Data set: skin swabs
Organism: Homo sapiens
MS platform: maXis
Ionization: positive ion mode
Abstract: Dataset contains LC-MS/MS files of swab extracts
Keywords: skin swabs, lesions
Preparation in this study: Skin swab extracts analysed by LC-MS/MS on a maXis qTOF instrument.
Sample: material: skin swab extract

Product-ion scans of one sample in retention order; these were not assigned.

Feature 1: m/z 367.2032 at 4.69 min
> 50 %: 167.105
15–50 %: 121.097,129.091,149.091,168.113,178.983,211.148,215.150,233.109,263.128,269.188,282.121,287.194,289.143,289.235,303.189,305.206,321.255,325.968,331.188,333.220,337.135,351.220
≤ 15 %: 239.990,277.099,301.188,302.178,321.207,354.046,365.197,365.292

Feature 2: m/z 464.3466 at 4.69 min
> 50 %: 250.161
15–50 %: 133.089,228.118,251.107,253.190,256.221,260.009,268.217,270.242,271.216,279.169,288.255,290.862,295.190,296.160,317.189,337.172,342.129,355.159,370.253,373.255,374.215,374.323,375.054,380.654,393.206,394.204,398.220,399.247,412.153,420.658,440.196,445.266,447.305
≤ 15 %: 229.146,406.136

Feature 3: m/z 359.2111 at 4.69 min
> 50 %: 357.203
≤ 15 %: 111.079,117.080,135.116,157.069,161.024,173.129,175.080,181.125,242.044,249.126,254.202,271.116,271.175,311.158,318.180,320.181,332.158,339.165,342.203,357.272

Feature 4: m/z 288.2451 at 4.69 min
> 50 %: 288.247
15–50 %: 121.100,242.250
≤ 15 %: 97.989,106.046,107.070,135.120,173.131,202.019,222.811,228.112,243.013,248.081,249.141,255.125,255.156,269.205,271.212

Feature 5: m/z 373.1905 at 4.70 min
> 50 %: 258.249,331.118,371.180
15–50 %: 109.104,129.062,169.046,197.130,199.137,205.202,259.145,268.223,271.201,281.217,294.872,309.225,313.181,327.152,333.200,353.168,360.086,362.204,371.231
≤ 15 %: 243.211

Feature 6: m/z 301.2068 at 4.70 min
> 50 %: 240.232
15–50 %: 173.134,193.125,217.122,255.209
≤ 15 %: 91.054,106.072,134.102,143.080,147.116,147.178,148.093,155.087,161.101,167.108,175.076,213.159,224.885,245.151,256.209,283.171,286.193,299.200

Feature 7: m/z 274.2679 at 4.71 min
> 50 %: 109.102,140.017,144.982,147.115,151.108,194.051,227.140,255.222,256.185,256.261
15–50 %: 183.175,187.148,254.214

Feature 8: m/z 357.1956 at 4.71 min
> 50 %: 357.201
≤ 15 %: 103.085,154.079,172.127,175.099,209.061,223.167,239.125,263.875,265.216,268.206,285.179,292.234,293.214,295.228,303.037,303.209,311.214,314.136,339.197,341.218,355.192,355.280

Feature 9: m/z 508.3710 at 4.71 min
> 50 %: 89.058,294.194
15–50 %: 128.077,149.127,155.102,161.113,162.044,169.057,177.048,190.102,190.141,193.049,195.103,199.002,232.133,232.152,234.135,252.199,254.206,256.220,268.236,277.103,278.155,295.199,307.118,325.221,336.229,340.202,365.250,386.095,390.207,416.288,467.132,475.284,505.757,505.793

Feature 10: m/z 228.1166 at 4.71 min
> 50 %: 163.942
15–50 %: 111.081,181.132,201.078

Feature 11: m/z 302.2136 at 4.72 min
> 50 %: 255.213
15–50 %: 109.100,123.109,133.103,147.111,161.092,171.114,174.136,175.110,194.091,196.089,199.143,201.129,215.149,227.155,240.236,241.160,243.175,257.193,258.157,267.163,285.196
≤ 15 %: 284.191

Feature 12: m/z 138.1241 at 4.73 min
> 50 %: 138.128
15–50 %: 94.065,110.098,121.102
≤ 15 %: 105.066,129.976,136.114

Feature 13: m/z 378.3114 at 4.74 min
> 50 %: 286.278
15–50 %: 115.074,131.085,167.105,185.007,185.080,203.106,210.150,211.221,242.243,263.233,265.017,270.237,272.257,273.217,274.264,287.293,317.171,317.215,318.291,322.107,330.302,335.163,337.059,356.111,358.204,361.160,363.244
≤ 15 %: 255.167,315.197,332.216,343.103,376.335

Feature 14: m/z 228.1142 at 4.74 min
> 50 %: 141.957,181.960,208.100,209.160

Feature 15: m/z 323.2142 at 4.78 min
> 50 %: 259.206
15–50 %: 173.132,260.209,277.217,287.201,305.212
≤ 15 %: 119.084,174.136,185.129,219.141,237.149,241.195,242.203,261.222,278.217,288.200,306.215

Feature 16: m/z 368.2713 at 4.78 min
> 50 %: 167.109,323.221
15–50 %: 173.137,177.105,189.153,203.163,228.148,241.196,243.139,257.194,259.204,273.222,289.216,303.195,304.200,305.212,313.170,331.189,349.238,351.217,358.194
≤ 15 %: 149.079,160.119,175.144,195.106,209.100,230.083,240.160,273.147,287.197,307.230,321.208,324.224,334.703,349.199,349.262

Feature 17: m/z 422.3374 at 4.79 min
> 50 %: 286.271,330.296,420.342,420.373
15–50 %: 87.051,101.119,133.080,134.089,145.044,162.108,208.124,209.116,258.232,287.275,307.030,314.260,330.658,345.208,371.227,376.222,385.172,399.180,415.241
≤ 15 %: 349.173,378.150,381.139,386.890

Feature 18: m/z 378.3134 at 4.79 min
> 50 %: 97.101,177.124,195.122,211.094,228.109,232.152,257.240,276.182,301.226,303.122,319.244,331.184,331.299,339.118,376.125,376.245
15–50 %: 117.066,161.097,210.137,242.259,243.192,255.210,264.234,285.077,313.179,321.203,332.214,336.206,348.146

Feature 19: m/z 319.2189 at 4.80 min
> 50 %: 273.221,301.215
15–50 %: 255.211,274.225
≤ 15 %: 109.100,123.117,159.116,161.134,173.131,177.126,185.129,191.100,191.141,193.123,195.104,197.130,199.148,201.163,212.242,213.166,213.246,217.127,217.158,245.152,245.187,245.227,256.214,257.218,263.169,291.231,302.220,317.167

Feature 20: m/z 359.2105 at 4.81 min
> 50 %: 357.199
15–50 %: 171.113,201.166,226.218,241.123,293.038,300.162,301.176,318.169,319.230,323.200,341.208,342.214,357.242
≤ 15 %: 224.107,228.123,245.227,255.166,255.206,259.078,289.217,295.183

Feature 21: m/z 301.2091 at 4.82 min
> 50 %: 301.214
15–50 %: 159.119,161.123,225.159,227.179,255.208,257.193,257.222,258.274,299.187
≤ 15 %: 109.099,177.124,179.066,197.128,246.146,256.233,258.247,271.207,285.213

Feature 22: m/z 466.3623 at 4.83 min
> 50 %: 228.119,286.278,374.328,375.329,405.295,443.127,449.360
15–50 %: 157.099,159.112,203.073,217.156,220.152,243.271,244.264,253.144,265.308,270.276,271.209,283.170,284.175,287.256,298.192,300.211,322.144,329.206,374.147,379.195,405.321,415.241,420.166,425.084,429.156,464.315,464.357,464.404,464.802

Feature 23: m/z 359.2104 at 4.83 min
> 50 %: 357.203
≤ 15 %: 133.088,167.001,176.127,185.130,210.125,233.083,240.226,245.223,271.202,296.200,317.203,318.223,323.143,323.202,341.202

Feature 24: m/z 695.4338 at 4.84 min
> 50 %: 357.204,359.218
15–50 %: 358.208,361.196
≤ 15 %: 89.057,102.072,110.036,117.090,133.084,186.999,193.051,221.139,228.119,271.206,301.219,311.102,339.199,341.211,345.200,360.228,362.156,362.209,363.235,374.219,375.213,376.205,379.232,391.087,398.238,400.240,402.260,525.052,582.202,670.366,689.384,693.419

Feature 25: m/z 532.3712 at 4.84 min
> 50 %: 364.194
15–50 %: 243.121,365.205,400.306,444.328
≤ 15 %: 186.088,199.094,200.092,207.051,221.079,228.123,237.130,243.205,244.124,263.077,288.141,289.138,298.201,315.186,327.212,339.280,354.323,355.272,356.276,363.182,379.188,384.303,395.162,399.285,409.172,419.113,427.198,443.293,443.332,485.811,522.807

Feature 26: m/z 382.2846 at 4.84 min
> 50 %: 317.214
15–50 %: 154.098,163.091,175.111,189.111,198.102,203.103,204.132,224.820,225.078,241.153,243.170,244.085,244.183,262.094,273.242,284.179,295.190,299.197,303.189,318.207,319.197,330.710,343.229,362.287,366.188
≤ 15 %: 87.076,221.151,245.224,271.201,299.158,333.863,337.239,349.198,357.025,367.212

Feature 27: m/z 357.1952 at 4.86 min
> 50 %: 152.149,164.115,246.231,259.230,275.204,295.225,305.213,313.207,340.193,355.168,355.199
15–50 %: 166.923,295.191,339.206

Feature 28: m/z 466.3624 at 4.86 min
> 50 %: 242.248
15–50 %: 89.058,101.048,135.114,228.128,418.343,422.221,463.811,464.357
≤ 15 %: 120.106,175.129,177.110,195.170,205.155,213.168,217.151,227.257,229.241,248.799,253.070,254.216,256.264,298.186,300.195,321.203,321.984,325.090,357.277,359.268,371.152,393.186,407.106,421.262,425.121,429.296,437.168

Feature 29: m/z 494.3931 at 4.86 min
> 50 %: 256.260,300.295
15–50 %: 117.071,158.088,171.019,221.113,228.196,234.160,240.270,241.189,255.214,257.272,276.161,294.239,301.299,303.268,309.026,341.144,344.314,345.347,355.161,360.224,361.152,374.187,388.334,389.337,432.374,453.177,454.161,459.288,469.162,475.263
≤ 15 %: 351.139,391.184,391.204,492.354

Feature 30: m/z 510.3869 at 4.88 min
> 50 %: 242.247
15–50 %: 177.112,271.215,286.272,331.023,418.350,446.168,466.188,476.851
≤ 15 %: 101.059,162.121,206.059,217.102,226.255,228.120,228.227,256.274,284.288,290.830,295.190,307.178,308.195,308.220,310.188,373.091,389.056,413.186,423.272,446.110,448.389,462.373,462.400,463.175,467.378,492.403,500.336

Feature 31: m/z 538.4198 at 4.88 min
> 50 %: 388.343
15–50 %: 89.059,99.985,114.096,157.128,161.095,163.098,206.063,254.220,258.269,264.167,296.694,300.291,328.185,380.862,389.239,414.283,436.009,455.256,476.386,491.046,499.103,514.289,535.242,535.301,536.435
≤ 15 %: 173.094,211.030,226.103,241.181,299.156,342.832,459.319,536.295,536.370

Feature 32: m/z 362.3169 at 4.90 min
> 50 %: 212.238,213.238,360.223
15–50 %: 146.115,184.174,188.922,207.057,226.216,226.953,233.123,250.130,255.210,273.225,279.947,299.197,322.015,325.133,346.172,360.183,360.755
≤ 15 %: 212.971,323.079

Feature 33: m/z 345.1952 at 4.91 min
> 50 %: 101.059,133.091,147.115,201.155,202.141,273.272,287.266,290.722,295.198,300.288,334.256,335.303
15–50 %: 198.103,203.114,210.208,238.253,244.883,274.195,284.138,285.166,290.868,300.255,328.090,328.317,330.304,343.184
≤ 15 %: 141.168,258.224

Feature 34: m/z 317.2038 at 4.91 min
> 50 %: 271.205
15–50 %: 169.101,173.131,199.150,214.130,215.148,243.139,301.210
≤ 15 %: 107.085,131.089,143.083,163.115,171.122,177.126,182.105,183.117,187.149,197.132,209.105,216.178,219.182,226.164,229.154,243.205,245.225,253.195,254.218,261.140,261.184,271.167,272.212,273.219,277.066,281.188,289.217,299.199

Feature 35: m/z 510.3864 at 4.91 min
> 50 %: 103.076,147.099,245.189,254.253,334.189,471.309,493.368
15–50 %: 101.060,133.083,136.076,191.127,203.177,206.141,243.069,256.268,332.164,347.198,358.296,369.095,417.245,423.146,429.204,449.037,449.238,452.226,454.158,457.351,459.358,468.106,471.137,471.171,485.280,491.081,495.331,508.057,508.289

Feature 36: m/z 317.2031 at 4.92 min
> 50 %: 271.207
15–50 %: 171.113,173.133,197.133,215.144,253.192,272.208,273.245,301.218
≤ 15 %: 93.069,119.086,139.119,142.131,174.135,185.135,187.148,192.109,192.143,199.107,201.163,209.132,211.163,213.134,216.189,229.154,237.136,241.157,242.200,243.133,243.202,255.216,257.155,273.214,299.162,305.681,315.202

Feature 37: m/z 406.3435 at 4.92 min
> 50 %: 212.237
15–50 %: 213.238
≤ 15 %: 109.104,141.093,213.018,262.946,276.086

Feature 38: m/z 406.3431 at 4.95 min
> 50 %: 212.238
15–50 %: 151.019,228.250,254.209,359.159,399.245,404.293
≤ 15 %: 103.074,206.826,243.120,256.231,256.257,282.167,295.163,318.115,319.669,319.690,341.204,341.234,348.275,359.747,364.115,368.207,388.305

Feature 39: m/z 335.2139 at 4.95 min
> 50 %: 271.205,289.217,317.211
15–50 %: 109.098,121.099,133.103,145.095,155.113,183.122,186.141,187.113,187.145,199.148,201.131,213.159,215.175,227.177,253.194,255.206,269.193,273.224,282.073,298.183,299.203,301.215,303.246,305.196,315.190,318.203,319.227,331.208,333.208
≤ 15 %: 163.110,261.254,306.667,333.290

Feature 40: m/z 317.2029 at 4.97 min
> 50 %: 271.209,301.217
15–50 %: 121.098,123.086,133.100,143.083,147.118,161.131,177.128,179.143,193.124,198.138,215.098,216.138,229.158,253.119,253.200,257.153,261.151,270.195,272.210,273.181,273.226,280.173,285.162,298.193,299.198
≤ 15 %: 215.145,229.190,244.147,275.185
